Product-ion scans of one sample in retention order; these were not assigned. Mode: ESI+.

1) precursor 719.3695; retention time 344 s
peak(155.1882, 7)
peak(211.0644, 7)
peak(226.9462, 7)
peak(315.8369, 8)
peak(350.1736, 6)
peak(365.3561, 6)
peak(371.1598, 100)
peak(372.1672, 58)
peak(373.1644, 20)
peak(390.1819, 7)
peak(412.2021, 6)
peak(459.6604, 6)
peak(520.8383, 6)
peak(538.4137, 7)
peak(567.1894, 6)
peak(675.7288, 9)
peak(677.0588, 6)
peak(683.3995, 14)
peak(683.9053, 12)
peak(689.4695, 6)
peak(715.4478, 11)
peak(717.3284, 6)

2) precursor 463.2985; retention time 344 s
peak(133.0868, 28)
peak(199.1223, 30)
peak(299.9753, 30)
peak(365.1431, 100)
peak(383.1581, 49)
peak(393.1839, 37)
peak(395.0933, 31)
peak(401.1610, 81)
peak(411.1806, 31)
peak(413.1504, 30)
peak(417.1421, 31)
peak(419.1761, 65)
peak(422.1555, 35)
peak(424.1796, 64)
peak(425.1701, 31)
peak(430.2360, 34)
peak(436.1594, 32)
peak(437.1870, 43)
peak(440.1528, 33)
peak(442.1955, 48)
peak(446.1934, 35)
peak(461.2848, 69)

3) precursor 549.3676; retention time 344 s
peak(133.0862, 61)
peak(134.0896, 79)
peak(140.0793, 77)
peak(160.0572, 89)
peak(165.0935, 61)
peak(169.0829, 64)
peak(199.0942, 68)
peak(214.1137, 65)
peak(233.1210, 68)
peak(243.1495, 82)
peak(251.0853, 80)
peak(276.1597, 70)
peak(279.7693, 74)
peak(371.1633, 100)
peak(405.1583, 68)
peak(425.2275, 61)
peak(439.1559, 80)
peak(477.2708, 74)
peak(477.7752, 73)
peak(509.2369, 65)
peak(523.2752, 91)
peak(547.4086, 64)

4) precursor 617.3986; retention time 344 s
peak(177.1109, 72)
peak(209.1142, 49)
peak(221.1400, 72)
peak(243.1504, 51)
peak(245.1893, 45)
peak(265.1637, 46)
peak(291.2307, 63)
peak(309.1884, 44)
peak(309.6995, 63)
peak(331.2265, 46)
peak(379.2973, 47)
peak(441.2531, 45)
peak(539.2359, 54)
peak(551.3424, 60)
peak(554.3348, 48)
peak(554.8236, 51)
peak(571.3770, 44)
peak(581.0640, 44)
peak(603.4291, 45)
peak(606.8832, 51)
peak(614.8697, 91)
peak(615.4056, 100)

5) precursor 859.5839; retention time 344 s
peak(215.1253, 27)
peak(226.9462, 34)
peak(309.0170, 32)
peak(371.1655, 49)
peak(372.1581, 17)
peak(373.1642, 25)
peak(401.1429, 24)
peak(507.1196, 24)
peak(508.3123, 32)
peak(676.2358, 26)
peak(679.0486, 28)
peak(720.3320, 25)
peak(761.4987, 25)
peak(782.3104, 20)
peak(793.2863, 21)
peak(816.9854, 23)
peak(822.6830, 26)
peak(825.8423, 35)
peak(857.5338, 100)

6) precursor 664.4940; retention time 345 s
peak(138.0214, 24)
peak(165.0884, 21)
peak(176.0278, 23)
peak(243.1154, 27)
peak(265.1637, 23)
peak(331.1686, 25)
peak(338.2640, 25)
peak(343.1270, 23)
peak(371.1601, 27)
peak(391.2174, 22)
peak(449.7568, 34)
peak(451.2012, 22)
peak(453.0037, 22)
peak(536.1766, 22)
peak(551.3170, 31)
peak(593.0644, 23)
peak(595.3539, 25)
peak(625.8674, 23)
peak(661.3918, 100)
peak(661.9001, 50)
peak(662.3936, 60)
peak(662.9183, 24)

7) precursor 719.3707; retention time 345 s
peak(189.0406, 6)
peak(227.0750, 6)
peak(270.2753, 6)
peak(346.1930, 8)
peak(368.0680, 7)
peak(371.1630, 100)
peak(372.1642, 39)
peak(373.1569, 13)
peak(389.1752, 9)
peak(403.2298, 7)
peak(404.1934, 6)
peak(414.8808, 7)
peak(442.3348, 6)
peak(507.3046, 8)
peak(519.2589, 7)
peak(552.3639, 8)
peak(618.3727, 8)
peak(649.2756, 6)
peak(650.2698, 6)
peak(708.2541, 6)
peak(713.3896, 8)
peak(717.3760, 6)

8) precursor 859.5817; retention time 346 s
peak(176.1598, 44)
peak(214.1253, 34)
peak(273.1290, 42)
peak(371.1668, 72)
peak(372.1538, 34)
peak(683.3851, 30)
peak(714.3041, 41)
peak(719.3275, 29)
peak(720.3368, 34)
peak(781.2992, 50)
peak(782.3247, 32)
peak(784.5075, 40)
peak(794.3252, 30)
peak(812.9461, 34)
peak(813.3716, 36)
peak(824.3101, 40)
peak(831.2835, 34)
peak(856.5872, 36)
peak(857.5257, 100)
peak(857.7446, 41)
peak(857.9952, 47)

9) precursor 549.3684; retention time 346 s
peak(122.0693, 93)
peak(133.0845, 75)
peak(133.1005, 82)
peak(176.1043, 95)
peak(177.1172, 93)
peak(199.1278, 93)
peak(210.1171, 95)
peak(218.0948, 75)
peak(232.1315, 83)
peak(273.1224, 75)
peak(288.9226, 75)
peak(311.7021, 78)
peak(353.1887, 95)
peak(374.1526, 88)
peak(406.0157, 92)
peak(425.2175, 92)
peak(440.2197, 83)
peak(444.2285, 90)
peak(488.2578, 80)
peak(526.7676, 90)
peak(540.3359, 100)
peak(541.3402, 85)

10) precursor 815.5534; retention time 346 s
peak(245.0023, 25)
peak(371.1651, 37)
peak(383.1555, 22)
peak(387.1464, 27)
peak(511.4034, 22)
peak(515.1317, 31)
peak(548.1023, 21)
peak(640.4074, 20)
peak(665.9515, 22)
peak(710.3103, 19)
peak(721.3308, 22)
peak(729.3482, 28)
peak(730.4503, 22)
peak(732.3392, 34)
peak(773.3724, 33)
peak(775.2833, 16)
peak(787.2465, 22)
peak(793.3048, 20)
peak(810.9332, 25)
peak(811.3069, 19)
peak(811.5643, 19)
peak(813.4957, 100)

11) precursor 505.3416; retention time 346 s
peak(102.0684, 50)
peak(133.0850, 49)
peak(142.0551, 47)
peak(144.0758, 50)
peak(146.0915, 48)
peak(177.1091, 48)
peak(221.1411, 63)
peak(299.0005, 51)
peak(311.7021, 57)
peak(315.1758, 51)
peak(365.1620, 62)
peak(371.1653, 100)
peak(381.1985, 87)
peak(385.1756, 47)
peak(397.1102, 49)
peak(407.1994, 61)
peak(424.2132, 58)
peak(442.1976, 54)
peak(458.1628, 55)
peak(482.3049, 47)
peak(496.7897, 50)
peak(500.2375, 48)

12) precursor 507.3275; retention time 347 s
peak(133.0830, 9)
peak(165.0889, 9)
peak(177.1133, 6)
peak(243.1529, 7)
peak(291.2314, 5)
peak(371.1627, 14)
peak(399.1313, 6)
peak(401.1685, 6)
peak(433.7472, 6)
peak(434.2552, 7)
peak(439.1486, 8)
peak(440.1537, 7)
peak(442.1871, 6)
peak(460.2029, 6)
peak(463.2870, 7)
peak(465.1683, 8)
peak(485.1534, 6)
peak(496.8108, 9)
peak(504.2957, 10)
peak(504.7912, 6)
peak(504.8283, 10)
peak(505.3139, 100)

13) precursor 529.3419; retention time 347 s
peak(117.0908, 33)
peak(133.0842, 100)
peak(140.1452, 35)
peak(200.1287, 39)
peak(221.1362, 88)
peak(243.1525, 35)
peak(257.1374, 40)
peak(273.1290, 36)
peak(326.2008, 36)
peak(375.7015, 35)
peak(384.1491, 33)
peak(425.1494, 35)
peak(445.1601, 52)
peak(455.2528, 59)
peak(467.1977, 33)
peak(469.6803, 48)
peak(505.2412, 35)
peak(515.3611, 40)
peak(519.3314, 40)
peak(526.3028, 38)
peak(526.8317, 53)
peak(527.3517, 45)

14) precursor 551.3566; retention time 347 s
peak(144.0782, 7)
peak(177.1074, 13)
peak(234.1276, 7)
peak(243.1153, 7)
peak(244.1558, 8)
peak(248.2052, 7)
peak(287.1551, 8)
peak(291.2356, 9)
peak(310.1968, 9)
peak(312.1907, 7)
peak(333.2249, 7)
peak(339.1831, 8)
peak(358.6961, 7)
peak(439.1557, 16)
peak(473.1107, 7)
peak(473.3661, 8)
peak(485.7810, 12)
peak(540.2897, 7)
peak(540.3342, 11)
peak(548.8522, 18)
peak(549.3402, 100)
peak(549.5614, 7)

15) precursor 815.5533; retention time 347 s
peak(184.1101, 37)
peak(246.1373, 50)
peak(248.2052, 35)
peak(274.1362, 32)
peak(371.1744, 55)
peak(401.1746, 35)
peak(418.8664, 38)
peak(419.1764, 34)
peak(419.2208, 36)
peak(436.2207, 34)
peak(471.2600, 45)
peak(491.1244, 39)
peak(548.5682, 41)
peak(623.8477, 35)
peak(658.1843, 39)
peak(727.3672, 34)
peak(735.3417, 33)
peak(738.2693, 33)
peak(750.3103, 38)
peak(753.1637, 37)
peak(811.3035, 38)
peak(813.4911, 100)

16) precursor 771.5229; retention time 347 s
peak(301.1791, 29)
peak(365.1525, 95)
peak(366.1460, 44)
peak(371.1622, 49)
peak(383.1552, 76)
peak(401.1656, 54)
peak(419.1770, 52)
peak(419.3064, 29)
peak(439.1765, 34)
peak(448.0748, 34)
peak(523.2523, 32)
peak(595.8516, 38)
peak(596.3688, 29)
peak(611.8384, 29)
peak(685.3632, 29)
peak(709.3517, 48)
peak(710.3444, 47)
peak(727.3702, 33)
peak(731.3251, 30)
peak(743.6371, 48)
peak(766.8672, 34)
peak(769.4743, 100)

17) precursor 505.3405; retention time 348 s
peak(121.0644, 30)
peak(146.0939, 23)
peak(155.0196, 23)
peak(158.0745, 23)
peak(177.0589, 27)
peak(177.1124, 44)
peak(188.1060, 24)
peak(221.1404, 25)
peak(243.1215, 36)
peak(365.1483, 24)
peak(371.1667, 100)
peak(391.1818, 29)
peak(439.1480, 63)
peak(440.1486, 27)
peak(441.1539, 28)
peak(443.1012, 31)
peak(465.1734, 30)
peak(470.1332, 29)
peak(473.6519, 26)
peak(476.2322, 25)
peak(484.6895, 28)
peak(497.3310, 25)

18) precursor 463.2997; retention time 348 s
peak(121.0644, 15)
peak(133.0852, 17)
peak(165.0932, 25)
peak(177.1125, 27)
peak(270.1509, 12)
peak(318.8000, 12)
peak(365.1477, 15)
peak(381.1154, 18)
peak(389.2136, 25)
peak(389.7190, 13)
peak(400.2318, 18)
peak(401.1665, 27)
peak(402.1692, 17)
peak(419.1751, 19)
peak(424.1855, 29)
peak(442.1916, 15)
peak(452.2895, 14)
peak(452.7789, 17)
peak(458.1597, 21)
peak(460.7678, 36)
peak(460.8096, 14)
peak(461.2873, 100)

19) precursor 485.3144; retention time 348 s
peak(121.0639, 21)
peak(133.0835, 11)
peak(177.1125, 13)
peak(365.1464, 62)
peak(371.1633, 20)
peak(372.1652, 19)
peak(383.1552, 76)
peak(384.1612, 22)
peak(401.1666, 53)
peak(402.1724, 15)
peak(406.1751, 28)
peak(419.1765, 30)
peak(424.1822, 53)
peak(425.1813, 12)
peak(437.1930, 29)
peak(442.1913, 100)
peak(443.1988, 21)
peak(460.2053, 23)
peak(461.1673, 12)
peak(471.3264, 13)
peak(482.7790, 13)
peak(483.3146, 15)

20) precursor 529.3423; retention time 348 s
peak(133.0865, 32)
peak(165.0924, 82)
peak(166.0919, 29)
peak(177.1157, 44)
peak(199.1243, 32)
peak(291.2291, 35)
peak(299.1829, 35)
peak(365.1519, 37)
peak(365.1961, 34)
peak(371.4016, 31)
peak(425.6582, 31)
peak(440.8628, 31)
peak(445.1558, 32)
peak(455.7545, 49)
peak(463.3193, 36)
peak(505.2414, 29)
peak(518.3296, 33)
peak(519.3220, 46)
peak(526.2866, 39)
peak(526.3199, 29)
peak(526.8201, 100)
peak(527.3516, 99)

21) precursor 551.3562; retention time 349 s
peak(121.0666, 5)
peak(177.1158, 8)
peak(210.1113, 5)
peak(221.1383, 4)
peak(247.2124, 7)
peak(276.1496, 5)
peak(289.1864, 5)
peak(291.2293, 5)
peak(315.1803, 5)
peak(331.2046, 5)
peak(371.1645, 9)
peak(481.7237, 4)
peak(488.2532, 7)
peak(493.1328, 5)
peak(515.9357, 5)
peak(523.2777, 5)
peak(526.4067, 4)
peak(540.3339, 6)
peak(540.7661, 4)
peak(548.3128, 6)
peak(548.8573, 20)
peak(549.3407, 100)

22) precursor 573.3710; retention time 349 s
peak(50.9894, 41)
peak(147.0804, 40)
peak(165.0883, 66)
peak(209.1116, 42)
peak(221.1367, 90)
peak(243.1568, 53)
peak(265.1603, 72)
peak(276.1562, 51)
peak(298.1684, 44)
peak(372.1524, 60)
peak(374.6608, 47)
peak(439.1608, 45)
peak(439.3140, 42)
peak(499.2720, 87)
peak(499.7818, 44)
peak(507.2581, 41)
peak(559.3917, 40)
peak(562.3535, 71)
peak(563.8542, 41)
peak(570.3210, 100)
peak(570.8397, 81)
peak(570.8608, 75)

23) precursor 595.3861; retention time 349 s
peak(166.0869, 6)
peak(211.1192, 7)
peak(226.9541, 6)
peak(243.1462, 5)
peak(292.2434, 5)
peak(353.2110, 5)
peak(355.2334, 5)
peak(419.2248, 5)
peak(421.1623, 5)
peak(431.5038, 6)
peak(465.2831, 5)
peak(471.2513, 5)
peak(495.2783, 5)
peak(529.3235, 5)
peak(553.3135, 5)
peak(561.2900, 6)
peak(591.8676, 6)
peak(592.1678, 6)
peak(592.3456, 7)
peak(592.8712, 6)
peak(593.3659, 100)
peak(593.8675, 5)

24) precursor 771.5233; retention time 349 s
peak(199.1081, 32)
peak(271.1724, 27)
peak(317.1571, 32)
peak(371.1593, 29)
peak(372.1781, 27)
peak(383.1606, 44)
peak(401.1673, 44)
peak(507.2761, 30)
peak(529.3052, 29)
peak(595.3425, 34)
peak(596.3469, 27)
peak(639.4558, 25)
peak(691.2990, 27)
peak(691.3485, 33)
peak(700.3009, 35)
peak(709.3477, 35)
peak(718.3621, 29)
peak(727.3447, 38)
peak(728.3508, 33)
peak(729.2943, 29)
peak(769.4744, 100)
peak(769.9434, 34)

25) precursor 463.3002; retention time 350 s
peak(133.0854, 24)
peak(155.1002, 24)
peak(163.0718, 11)
peak(171.0548, 10)
peak(177.1109, 17)
peak(221.1348, 14)
peak(265.1632, 14)
peak(291.2292, 9)
peak(355.3417, 10)
peak(365.1431, 15)
peak(389.2108, 19)
peak(399.1121, 9)
peak(401.1646, 9)
peak(407.1711, 9)
peak(419.1772, 20)
peak(424.1791, 21)
peak(440.1544, 13)
peak(441.1604, 10)
peak(442.1831, 14)
peak(460.2661, 24)
peak(460.7709, 28)
peak(461.2844, 100)

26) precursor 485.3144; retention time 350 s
peak(166.0892, 17)
peak(177.1135, 32)
peak(359.1991, 19)
peak(365.1461, 66)
peak(371.1606, 42)
peak(383.1557, 100)
peak(384.1574, 24)
peak(401.1642, 85)
peak(402.1649, 35)
peak(406.1700, 27)
peak(411.2283, 26)
peak(419.1746, 95)
peak(419.2154, 21)
peak(424.1815, 51)
peak(425.1877, 25)
peak(435.2480, 16)
peak(442.1920, 54)
peak(443.1968, 22)
peak(471.3284, 26)
peak(479.3806, 17)
peak(482.2779, 46)
peak(483.3196, 18)

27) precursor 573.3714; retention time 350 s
peak(155.1012, 31)
peak(210.1228, 31)
peak(221.1337, 44)
peak(245.1140, 44)
peak(273.1252, 31)
peak(371.1601, 34)
peak(391.2009, 35)
peak(403.2277, 30)
peak(441.7526, 32)
peak(463.2471, 41)
peak(507.2968, 32)
peak(515.2935, 32)
peak(519.4757, 32)
peak(529.7946, 30)
peak(539.2764, 37)
peak(551.7038, 33)
peak(562.8455, 34)
peak(563.3694, 35)
peak(565.7296, 32)
peak(570.3248, 78)
peak(570.8520, 100)
peak(571.3671, 89)

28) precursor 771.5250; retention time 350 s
peak(237.9334, 19)
peak(365.0587, 17)
peak(371.1597, 16)
peak(383.1573, 24)
peak(384.1485, 14)
peak(384.1758, 16)
peak(401.1620, 28)
peak(416.1497, 13)
peak(419.1685, 15)
peak(483.1523, 15)
peak(552.3256, 20)
peak(595.3619, 35)
peak(596.8637, 16)
peak(691.7010, 15)
peak(705.0949, 14)
peak(709.3384, 17)
peak(727.3614, 27)
peak(728.3049, 23)
peak(728.3556, 15)
peak(730.2932, 23)
peak(767.5292, 22)
peak(769.4694, 100)

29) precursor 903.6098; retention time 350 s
peak(153.0880, 43)
peak(247.2152, 55)
peak(272.0936, 49)
peak(293.2406, 49)
peak(331.1933, 53)
peak(424.9067, 46)
peak(428.1368, 40)
peak(475.3633, 41)
peak(497.1261, 52)
peak(507.1454, 39)
peak(551.3253, 46)
peak(558.3702, 42)
peak(569.0760, 42)
peak(650.1368, 48)
peak(724.1918, 51)
peak(781.3047, 65)
peak(841.0526, 47)
peak(845.5021, 40)
peak(899.5367, 47)
peak(899.5916, 100)
peak(900.6326, 72)
peak(901.3460, 39)

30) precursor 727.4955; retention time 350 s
peak(199.0898, 21)
peak(214.1191, 17)
peak(247.0869, 17)
peak(271.1687, 17)
peak(274.1424, 16)
peak(371.1443, 16)
peak(371.1711, 28)
peak(399.1916, 17)
peak(419.2218, 16)
peak(551.3271, 43)
peak(551.4616, 18)
peak(551.8306, 34)
peak(552.8401, 17)
peak(567.7950, 18)
peak(581.1252, 16)
peak(595.8772, 24)
peak(602.5457, 17)
peak(641.3611, 21)
peak(702.1654, 17)
peak(716.0591, 16)
peak(724.1489, 19)
peak(725.4458, 100)

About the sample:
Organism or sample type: Cyanobacteria
Acquired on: maXis
Preparation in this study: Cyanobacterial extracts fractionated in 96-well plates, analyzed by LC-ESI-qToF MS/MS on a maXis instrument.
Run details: method: LC-ESI-qToF MS/MS, maXis
Title: Cyanobacteria
Repository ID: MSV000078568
